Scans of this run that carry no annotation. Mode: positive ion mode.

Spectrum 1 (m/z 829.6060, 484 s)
[121.103 | 5 / 277.217 | 5 / 361.173 | 4 / 377.273 | 6 / 426.225 | 9 / 426.281 | 100 / 427.285 | 83 / 428.295 | 15 / 438.283 | 6 / 461.229 | 6 / 461.276 | 6 / 464.228 | 4 / 477.311 | 8 / 567.407 | 4 / 827.497 | 9 / 827.561 | 6]

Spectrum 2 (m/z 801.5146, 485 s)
[134.102 | 18 / 203.112 | 17 / 215.180 | 19 / 283.019 | 26 / 289.175 | 17 / 295.153 | 22 / 333.206 | 38 / 379.249 | 22 / 445.248 | 17 / 449.269 | 48 / 461.243 | 29 / 479.277 | 18 / 491.272 | 100 / 492.279 | 30 / 551.292 | 36 / 552.290 | 22 / 799.450 | 23 / 799.521 | 21]

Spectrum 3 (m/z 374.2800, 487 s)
[95.084 | 5 / 98.975 | 4 / 112.989 | 3 / 131.004 | 9 / 133.105 | 6 / 135.118 | 7 / 145.104 | 4 / 147.116 | 3 / 149.015 | 17 / 163.148 | 3 / 167.026 | 13 / 175.154 | 5 / 263.241 | 3 / 319.197 | 22 / 320.210 | 4 / 337.209 | 100 / 338.211 | 17 / 355.222 | 8]

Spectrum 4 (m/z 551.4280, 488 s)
[95.086 | 9 / 109.101 | 6 / 123.118 | 7 / 131.003 | 15 / 149.015 | 29 / 167.026 | 25 / 197.121 | 17 / 206.130 | 7 / 263.240 | 19 / 319.200 | 27 / 320.203 | 5 / 337.210 | 100 / 337.280 | 8 / 338.213 | 17 / 355.218 | 17 / 374.266 | 25 / 374.764 | 9 / 393.238 | 7]

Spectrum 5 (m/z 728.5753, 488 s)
[167.025 | 2 / 197.123 | 11 / 206.127 | 4 / 243.146 | 6 / 263.240 | 4 / 319.197 | 4 / 337.210 | 15 / 337.278 | 4 / 338.212 | 3 / 374.263 | 57 / 374.765 | 27 / 375.262 | 11 / 376.259 | 3 / 377.271 | 100 / 378.275 | 11 / 393.236 | 5]

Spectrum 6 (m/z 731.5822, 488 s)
[197.122 | 4 / 337.210 | 5 / 374.264 | 17 / 374.766 | 10 / 375.263 | 5 / 377.271 | 100 / 378.274 | 23 / 379.279 | 3]

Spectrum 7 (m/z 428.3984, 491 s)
[85.028 | 58 / 91.050 | 8 / 95.089 | 6 / 109.102 | 6 / 111.119 | 8 / 144.104 | 27 / 151.079 | 19 / 177.091 | 13 / 191.108 | 19 / 205.122 | 12 / 267.276 | 11 / 311.298 | 100 / 312.302 | 19 / 319.200 | 11 / 331.197 | 8 / 337.213 | 20 / 369.305 | 20 / 370.306 | 8]

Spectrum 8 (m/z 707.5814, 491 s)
[353.271 | 25 / 354.274 | 6 / 375.256 | 100 / 376.261 | 21 / 377.271 | 31 / 378.273 | 4]

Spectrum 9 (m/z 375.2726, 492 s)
[93.070 | 55 / 95.091 | 33 / 98.985 | 33 / 107.085 | 40 / 108.048 | 37 / 131.007 | 37 / 136.042 | 100 / 145.104 | 33 / 153.022 | 53 / 156.001 | 37 / 184.207 | 43 / 188.992 | 38 / 193.025 | 37 / 233.056 | 38 / 317.188 | 95 / 318.192 | 36 / 335.196 | 57 / 349.218 | 40]

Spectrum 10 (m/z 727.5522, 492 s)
[375.256 | 100 / 376.259 | 22 / 377.271 | 15]

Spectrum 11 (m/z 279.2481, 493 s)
[81.070 | 37 / 91.055 | 22 / 93.070 | 27 / 95.086 | 94 / 105.072 | 11 / 107.086 | 24 / 109.102 | 100 / 119.082 | 14 / 121.103 | 15 / 123.118 | 26 / 131.088 | 18 / 133.105 | 11 / 135.119 | 26 / 137.134 | 12 / 145.104 | 18 / 147.118 | 9 / 149.135 | 10 / 163.152 | 11]

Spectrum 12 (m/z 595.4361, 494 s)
[165.094 | 2 / 317.183 | 100 / 318.188 | 16 / 319.188 | 4 / 335.195 | 94 / 336.198 | 15 / 353.202 | 3 / 358.210 | 3]

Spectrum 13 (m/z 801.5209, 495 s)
[184.081 | 7 / 307.230 | 7 / 313.273 | 7 / 333.208 | 26 / 339.289 | 7 / 471.350 | 10 / 485.368 | 13 / 487.351 | 10 / 491.268 | 100 / 492.269 | 21 / 519.271 | 9 / 519.299 | 9 / 520.280 | 7 / 523.257 | 23 / 524.268 | 7 / 551.293 | 30 / 552.286 | 16 / 798.465 | 8]

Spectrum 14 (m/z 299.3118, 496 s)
[79.056 | 5 / 81.071 | 13 / 91.054 | 7 / 95.087 | 100 / 96.090 | 10 / 97.101 | 5 / 109.102 | 55 / 112.968 | 4 / 123.117 | 23 / 137.136 | 4 / 144.962 | 3 / 253.185 | 3]

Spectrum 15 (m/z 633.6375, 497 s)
[81.070 | 14 / 95.087 | 78 / 96.090 | 8 / 97.103 | 33 / 109.103 | 100 / 111.118 | 40 / 123.118 | 55 / 125.135 | 12 / 137.135 | 34 / 151.150 | 14 / 179.182 | 9 / 193.198 | 12 / 207.215 | 11 / 263.278 | 46 / 264.281 | 11 / 281.287 | 44 / 282.293 | 13 / 299.301 | 29]

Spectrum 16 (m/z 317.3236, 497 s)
[79.055 | 5 / 81.069 | 11 / 82.074 | 3 / 91.053 | 3 / 93.070 | 12 / 95.086 | 100 / 96.090 | 7 / 97.103 | 10 / 109.102 | 61 / 110.106 | 7 / 111.116 | 3 / 123.118 | 14 / 137.137 | 9 / 138.135 | 2 / 151.154 | 4]

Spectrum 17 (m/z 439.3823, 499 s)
[107.087 | 17 / 109.103 | 18 / 119.087 | 28 / 121.102 | 18 / 133.102 | 16 / 135.118 | 15 / 147.117 | 17 / 149.134 | 17 / 159.118 | 14 / 161.134 | 16 / 163.153 | 13 / 189.166 | 81 / 191.182 | 30 / 201.168 | 18 / 203.183 | 100 / 205.198 | 27 / 283.248 | 13 / 393.353 | 15]

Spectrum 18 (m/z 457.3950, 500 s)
[95.089 | 7 / 109.102 | 13 / 119.088 | 8 / 121.102 | 17 / 133.102 | 9 / 135.118 | 27 / 147.118 | 9 / 161.134 | 9 / 163.153 | 18 / 175.150 | 12 / 177.166 | 12 / 189.165 | 30 / 191.182 | 54 / 203.183 | 100 / 204.183 | 14 / 205.196 | 10 / 231.220 | 6 / 249.187 | 16]

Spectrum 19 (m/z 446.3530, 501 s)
[83.090 | 6 / 107.084 | 6 / 109.104 | 8 / 119.049 | 11 / 123.045 | 33 / 133.102 | 8 / 136.077 | 100 / 137.079 | 13 / 147.043 | 11 / 149.090 | 10 / 151.079 | 12 / 161.098 | 7 / 165.054 | 54 / 165.093 | 15 / 166.061 | 8 / 179.107 | 9 / 182.039 | 6 / 182.084 | 37]

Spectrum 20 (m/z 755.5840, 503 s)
[374.307 | 17 / 375.255 | 100 / 375.309 | 4 / 376.259 | 23 / 377.266 | 4 / 401.276 | 5 / 402.272 | 2 / 403.288 | 58 / 404.291 | 15]

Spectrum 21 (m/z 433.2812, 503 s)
[95.082 | 17 / 109.104 | 13 / 119.086 | 14 / 121.099 | 11 / 137.135 | 15 / 147.121 | 16 / 149.138 | 16 / 151.080 | 39 / 152.082 | 19 / 169.033 | 11 / 191.119 | 11 / 203.115 | 13 / 269.111 | 11 / 291.234 | 18 / 311.299 | 13 / 373.238 | 100 / 374.243 | 25]

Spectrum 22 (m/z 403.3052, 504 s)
[81.072 | 76 / 95.091 | 40 / 115.963 | 66 / 117.965 | 58 / 131.977 | 49 / 133.977 | 100 / 135.001 | 53 / 145.102 | 53 / 150.951 | 40 / 152.973 | 38 / 178.168 | 40 / 195.116 | 41 / 229.918 | 80 / 291.940 | 48 / 313.946 | 50 / 339.225 | 55 / 398.965 | 37 / 401.281 | 87]

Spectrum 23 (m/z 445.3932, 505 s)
[137.097 | 6 / 149.097 | 3 / 165.093 | 100 / 166.097 | 11 / 177.094 | 7 / 189.095 | 5 / 191.108 | 2 / 203.109 | 14 / 204.114 | 2 / 217.124 | 2 / 231.140 | 3]

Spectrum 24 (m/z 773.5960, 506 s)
[184.076 | 5 / 311.265 | 2 / 333.249 | 5 / 349.217 | 2 / 390.656 | 2 / 393.268 | 67 / 394.271 | 15 / 401.204 | 2 / 401.271 | 53 / 402.275 | 16 / 403.286 | 100 / 404.288 | 23 / 405.285 | 4 / 437.181 | 2]

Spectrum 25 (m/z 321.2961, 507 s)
[91.034 | 6 / 95.050 | 66 / 95.087 | 8 / 96.055 | 12 / 113.061 | 100 / 114.064 | 21 / 116.062 | 5 / 121.103 | 12 / 139.080 | 6 / 145.101 | 8 / 147.119 | 7 / 163.103 | 7 / 167.005 | 5 / 181.121 | 10 / 239.208 | 7]

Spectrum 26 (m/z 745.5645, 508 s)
[125.021 | 2 / 135.115 | 2 / 193.086 | 2 / 195.140 | 3 / 218.203 | 2 / 293.244 | 5 / 365.143 | 3 / 375.254 | 100 / 376.263 | 25 / 377.269 | 5 / 379.206 | 2 / 393.267 | 24 / 394.264 | 3 / 401.266 | 5 / 402.279 | 3 / 581.423 | 3 / 582.424 | 2 / 743.465 | 3]

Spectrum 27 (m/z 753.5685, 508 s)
[125.020 | 4 / 375.256 | 85 / 376.259 | 19 / 401.271 | 100 / 402.225 | 3 / 402.277 | 25 / 403.285 | 10]

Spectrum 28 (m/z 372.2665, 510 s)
[93.069 | 14 / 95.051 | 36 / 95.082 | 25 / 107.085 | 18 / 109.102 | 53 / 113.059 | 100 / 125.025 | 22 / 135.120 | 19 / 147.118 | 16 / 149.135 | 17 / 158.999 | 14 / 184.115 | 15 / 211.029 | 13 / 247.939 | 17 / 275.239 | 22 / 293.254 | 18 / 349.208 | 79 / 367.220 | 20]

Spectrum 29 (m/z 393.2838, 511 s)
[97.070 | 20 / 113.064 | 21 / 117.068 | 21 / 119.086 | 19 / 133.102 | 21 / 145.107 | 15 / 165.021 | 17 / 173.015 | 21 / 180.043 | 16 / 181.126 | 16 / 188.157 | 15 / 193.012 | 16 / 211.062 | 21 / 309.160 | 17 / 333.245 | 100 / 349.200 | 19]

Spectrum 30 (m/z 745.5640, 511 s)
[125.022 | 2 / 333.245 | 2 / 375.255 | 100 / 376.259 | 20 / 377.260 | 2 / 393.265 | 94 / 394.269 | 22 / 395.273 | 2]

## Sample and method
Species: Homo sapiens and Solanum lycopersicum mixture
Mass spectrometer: maXis
Serum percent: 0
Extract: 70/30 methanol/water, SPE Oasis HLB
Material: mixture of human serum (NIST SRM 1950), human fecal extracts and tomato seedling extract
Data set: Gradient benchmark dataset for ordination methods (q-TOF data only)
Keywords: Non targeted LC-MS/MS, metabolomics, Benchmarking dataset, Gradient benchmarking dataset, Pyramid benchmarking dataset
